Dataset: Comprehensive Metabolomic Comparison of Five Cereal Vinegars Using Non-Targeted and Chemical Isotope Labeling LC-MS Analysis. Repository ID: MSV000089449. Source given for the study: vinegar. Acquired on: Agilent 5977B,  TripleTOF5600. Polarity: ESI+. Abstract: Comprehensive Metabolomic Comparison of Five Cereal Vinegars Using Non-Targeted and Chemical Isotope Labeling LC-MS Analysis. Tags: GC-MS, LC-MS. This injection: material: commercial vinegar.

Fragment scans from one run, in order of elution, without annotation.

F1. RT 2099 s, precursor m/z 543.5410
m/z = 80.9501, 164.9204, 258.2617, 284.2770, 285.2749, 286.2769, 543.5466
Int. = 22, 157, 39, 165, 83, 414, 999

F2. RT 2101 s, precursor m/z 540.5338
m/z = 88.0757, 102.0916, 256.2611, 283.2614, 284.2922, 302.2997, 311.2931, 538.8051, 540.5300
Int. = 11, 9, 212, 126, 168, 14, 250, 11, 999

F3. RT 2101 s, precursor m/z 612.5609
m/z = 221.0858, 267.0012, 281.0569, 283.0523, 283.2521, 355.0639, 357.0593, 357.0775, 402.9779, 612.5594
Int. = 236, 236, 242, 364, 437, 999, 599, 709, 232, 928

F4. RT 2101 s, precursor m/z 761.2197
m/z = 281.0498, 282.0470, 282.0622, 283.0443, 299.0634, 326.9714, 341.0056, 417.0390, 506.1038, 761.2214
Int. = 140, 70, 70, 164, 72, 76, 77, 85, 125, 999

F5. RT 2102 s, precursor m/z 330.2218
m/z = 88.0817, 98.9894, 106.0879, 207.1292, 312.3217
Int. = 93, 691, 102, 999, 351

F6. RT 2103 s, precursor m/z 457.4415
m/z = 80.9501
Int. = 999

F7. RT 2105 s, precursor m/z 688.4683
m/z = 282.0503, 355.0875, 402.9771, 431.0782, 433.0833
Int. = 201, 452, 722, 747, 999

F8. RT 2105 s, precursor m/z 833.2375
m/z = 208.0320, 221.0860, 222.0869, 281.0581, 282.0468, 355.0658, 356.0642, 356.0713, 430.0797, 833.2338
Int. = 130, 238, 235, 227, 151, 769, 298, 179, 140, 999

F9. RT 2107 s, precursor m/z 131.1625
m/z = 51.0264, 52.0313, 62.9311, 78.0410, 104.0547, 104.0591
Int. = 989, 999, 440, 163, 377, 942

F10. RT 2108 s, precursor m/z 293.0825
m/z = 65.0381, 65.0445, 91.0558, 175.0257, 201.0503
Int. = 111, 37, 999, 61, 211

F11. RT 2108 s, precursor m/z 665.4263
m/z = 491.3332, 497.2602, 665.4241
Int. = 52, 105, 999

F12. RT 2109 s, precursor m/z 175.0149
m/z = 50.0186, 51.0265, 57.9339, 57.9441, 65.0377, 77.0402, 92.9000, 133.9346
Int. = 65, 480, 47, 186, 49, 616, 999, 212
